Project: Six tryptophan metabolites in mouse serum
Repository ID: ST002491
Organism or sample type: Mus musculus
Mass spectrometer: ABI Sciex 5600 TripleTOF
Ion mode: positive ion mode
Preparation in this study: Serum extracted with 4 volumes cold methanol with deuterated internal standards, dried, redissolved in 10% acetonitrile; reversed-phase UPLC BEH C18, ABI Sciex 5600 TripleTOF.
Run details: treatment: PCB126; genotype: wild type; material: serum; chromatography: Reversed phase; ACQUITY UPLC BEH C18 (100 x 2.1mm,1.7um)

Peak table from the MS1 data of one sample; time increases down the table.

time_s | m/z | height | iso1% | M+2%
468 | 498.329 | 2.3e2 | - | -
468 | 393.248 | 2.2e2 | - | -
471 | 479.283 | 1.8e3 | 34 | -
471 | 163.076 | 1.4e3 | - | -
471 | 457.301 | 4.1e2 | - | -
471 | 821.372 | 2.9e2 | - | -
471 | 579.412 | 1.5e2 | - | -
473 | 475.288 | 1.6e3 | - | -
473 | 474.327 | 1.1e3 | - | -
473 | 432.267 | 4.6e2 | - | -
473 | 597.345 | 4.4e2 | - | -
473 | 592.380 | 4.1e2 | - | -
473 | 330.199 | 3.1e2 | - | -
473 | 190.934 | 2.2e2 | - | -
473 | 221.116 | 1.9e2 | - | -
473 | 257.101 | 1.8e2 | - | -
473 | 286.136 | 1.8e2 | - | -
473 | 158.154 | 1.6e2 | - | -
475 | 528.375 | 5.6e2 | - | -
475 | 392.288 | 5.3e2 | - | -
475 | 448.296 | 3.8e2 | - | -
475 | 356.268 | 3.5e2 | - | -
475 | 597.423 | 3.4e2 | - | -
475 | 388.240 | 3.3e2 | - | -
475 | 463.327 | 3.2e2 | - | -
475 | 451.293 | 3.2e2 | - | -
475 | 531.312 | 2.8e2 | - | -
475 | 208.944 | 2.8e2 | - | -
475 | 124.086 | 2.7e2 | - | -
475 | 194.118 | 2.3e2 | - | -
475 | 84.995 | 1.7e2 | - | -
478 | 425.753 | 1.7e3 | - | -
478 | 161.096 | 1.2e3 | - | -
478 | 545.328 | 2.8e2 | - | -
478 | 299.111 | 2.3e2 | - | -
478 | 209.117 | 2.2e2 | - | -
478 | 215.091 | 1.6e2 | - | -
478 | 341.094 | 1.5e2 | - | -
482 | 165.091 | 5.0e2 | - | -
482 | 428.766 | 3.3e2 | - | -
482 | 485.354 | 1.5e2 | - | -
485 | 523.308 | 2.0e3 | 30 | -
485 | 236.168 | 1.1e3 | - | -
485 | 317.194 | 7.9e2 | - | -
485 | 518.354 | 7.9e2 | 35 | -
485 | 400.291 | 5.5e2 | - | -
485 | 383.264 | 5.2e2 | - | -
485 | 498.364 | 2.8e2 | - | -
485 | 300.150 | 2.4e2 | - | -
485 | 231.159 | 2.2e2 | - | -
485 | 465.306 | 1.7e2 | - | -
487 | 267.120 | 7.6e2 | - | -
487 | 575.343 | 6.6e2 | - | -
487 | 155.106 | 5.8e2 | - | -
487 | 270.171 | 5.5e2 | - | -
487 | 470.333 | 5.2e2 | - | -
487 | 269.099 | 5.1e2 | - | -
487 | 503.285 | 5.0e2 | - | -
487 | 490.307 | 4.8e2 | - | -
487 | 445.242 | 4.6e2 | - | -
487 | 501.329 | 4.4e2 | - | -
487 | 341.159 | 3.8e2 | - | -
487 | 347.244 | 3.7e2 | - | -
487 | 109.101 | 3.5e2 | - | -
487 | 315.142 | 3.2e2 | - | -
487 | 227.127 | 3.2e2 | - | -
487 | 801.557 | 3.1e2 | - | -
487 | 251.127 | 3.0e2 | - | -
487 | 331.172 | 2.4e2 | - | -
487 | 253.141 | 2.3e2 | - | -
487 | 543.397 | 2.0e2 | - | -
487 | 108.081 | 1.6e2 | - | -
490 | 237.111 | 9.9e2 | - | -
490 | 197.117 | 6.3e2 | - | -
490 | 195.099 | 6.1e2 | - | -
490 | 216.129 | 2.5e2 | - | -
490 | 303.885 | 1.2e2 | - | -
492 | 283.152 | 9.2e2 | - | -
492 | 773.563 | 1.6e2 | - | -
492 | 482.334 | 1.5e2 | - | -
494 | 202.217 | 1.0e3 | - | -
494 | 241.142 | 2.2e2 | - | -
494 | 540.346 | 1.1e2 | - | -
497 | 461.271 | 5.3e2 | - | -
497 | 110.008 | 2.9e2 | - | -
497 | 548.349 | 2.8e2 | - | -
497 | 476.291 | 2.5e2 | - | -
497 | 258.886 | 2.3e2 | - | -
497 | 446.280 | 2.3e2 | - | -
497 | 728.478 | 2.2e2 | - | -
497 | 369.195 | 2.2e2 | - | -
497 | 55.007 | 2.1e2 | - | -
497 | 179.107 | 1.9e2 | - | -
497 | 90.507 | 1.7e2 | - | -
497 | 84.994 | 1.3e2 | - | -
499 | 567.336 | 1.4e3 | 22 | -
499 | 512.348 | 8.4e2 | - | -
499 | 371.206 | 7.4e2 | - | -
499 | 715.521 | 6.6e2 | - | -
499 | 629.435 | 6.0e2 | - | -
499 | 352.237 | 5.4e2 | - | -
499 | 669.406 | 4.8e2 | - | -
499 | 534.336 | 4.0e2 | - | -
499 | 481.305 | 3.5e2 | - | -
499 | 149.023 | 3.4e2 | - | -
499 | 159.964 | 3.2e2 | - | -
499 | 275.888 | 3.0e2 | - | -
499 | 293.856 | 2.8e2 | - | -
499 | 699.451 | 2.8e2 | - | -
499 | 131.968 | 2.6e2 | - | -
499 | 592.375 | 2.6e2 | - | -
499 | 448.298 | 2.6e2 | - | -
499 | 142.965 | 2.4e2 | - | -
499 | 209.937 | 2.3e2 | - | -
499 | 214.111 | 1.9e2 | - | -
501 | 444.317 | 9.3e2 | 45 | -
501 | 427.292 | 6.3e2 | - | -
501 | 249.110 | 6.2e2 | - | -
501 | 562.380 | 5.8e2 | - | -
501 | 373.186 | 4.4e2 | - | -
501 | 613.410 | 1.5e2 | - | -
504 | 157.123 | 1.4e3 | - | -
504 | 361.220 | 9.7e2 | - | -
504 | 545.353 | 3.0e2 | - | -
504 | 531.314 | 1.9e2 | - | -
504 | 423.258 | 1.6e2 | - | -
506 | 197.115 | 5.4e2 | - | -
506 | 697.469 | 2.3e2 | - | -
509 | 571.393 | 2.5e2 | - | -
511 | 342.098 | 1.2e3 | - | -
511 | 611.360 | 9.6e2 | 49 | -
511 | 542.394 | 8.0e2 | - | -
511 | 211.132 | 7.5e2 | - | -
511 | 415.230 | 6.1e2 | - | -
511 | 649.415 | 5.8e2 | - | -
511 | 115.075 | 2.4e2 | - | -
511 | 61.007 | 1.7e2 | - | -
511 | 171.993 | 1.7e2 | - | -
513 | 291.119 | 2.0e3 | - | -
513 | 285.104 | 1.7e3 | - | -
513 | 241.075 | 1.2e3 | - | -
513 | 303.074 | 9.9e2 | - | -
513 | 257.048 | 8.0e2 | - | -
513 | 203.127 | 6.7e2 | - | -
513 | 267.122 | 5.9e2 | - | -
513 | 644.459 | 5.5e2 | - | -
513 | 503.319 | 5.4e2 | - | -
513 | 429.245 | 5.1e2 | - | -
513 | 264.181 | 5.0e2 | - | -
513 | 481.300 | 4.0e2 | - | -
513 | 663.429 | 3.5e2 | - | -
513 | 299.183 | 3.1e2 | - | -
513 | 116.071 | 2.7e2 | - | -
513 | 61.040 | 2.2e2 | - | -
513 | 245.100 | 2.1e2 | - | -
513 | 255.160 | 2.0e2 | - | -
516 | 171.101 | 1.7e3 | - | -
516 | 488.343 | 1.2e3 | 31 | -
516 | 283.151 | 1.1e3 | - | -
516 | 495.311 | 9.6e2 | - | -
516 | 329.158 | 8.5e2 | - | -
516 | 741.498 | 7.5e2 | - | -
516 | 454.305 | 7.0e2 | - | -
516 | 655.465 | 5.7e2 | - | -
516 | 564.382 | 5.7e2 | - | -
516 | 506.340 | 4.9e2 | - | -
516 | 558.422 | 4.8e2 | - | -
516 | 115.963 | 3.5e2 | - | -
516 | 289.203 | 3.2e2 | - | -
516 | 183.064 | 3.2e2 | - | -
516 | 255.060 | 2.9e2 | - | -
516 | 145.930 | 2.8e2 | - | -
516 | 461.275 | 2.7e2 | - | -
516 | 371.316 | 2.6e2 | - | -
518 | 184.115 | 9.4e2 | - | -
518 | 584.409 | 7.7e2 | - | -
518 | 677.412 | 6.6e2 | - | -
518 | 687.472 | 6.5e2 | - | -
518 | 471.317 | 6.4e2 | - | -
518 | 82.996 | 5.6e2 | - | -
518 | 468.320 | 5.5e2 | - | -
518 | 598.387 | 5.4e2 | - | -
518 | 400.292 | 4.5e2 | - | -
518 | 410.278 | 4.4e2 | - | -
518 | 303.885 | 4.1e2 | - | -
518 | 476.292 | 3.9e2 | - | -
518 | 616.464 | 3.8e2 | - | -
518 | 659.485 | 3.6e2 | - | -
518 | 423.295 | 3.0e2 | - | -
518 | 286.134 | 2.6e2 | - | -
518 | 77.998 | 2.5e2 | - | -
520 | 556.403 | 3.5e2 | - | -
523 | 586.416 | 5.1e2 | - | -
523 | 405.246 | 5.1e2 | - | -
523 | 279.180 | 5.1e2 | - | -
523 | 413.266 | 4.9e2 | - | -
523 | 525.327 | 3.2e2 | - | -
523 | 195.912 | 2.5e2 | - | -
523 | 201.075 | 1.7e2 | - | -
525 | 131.930 | 4.4e2 | - | -
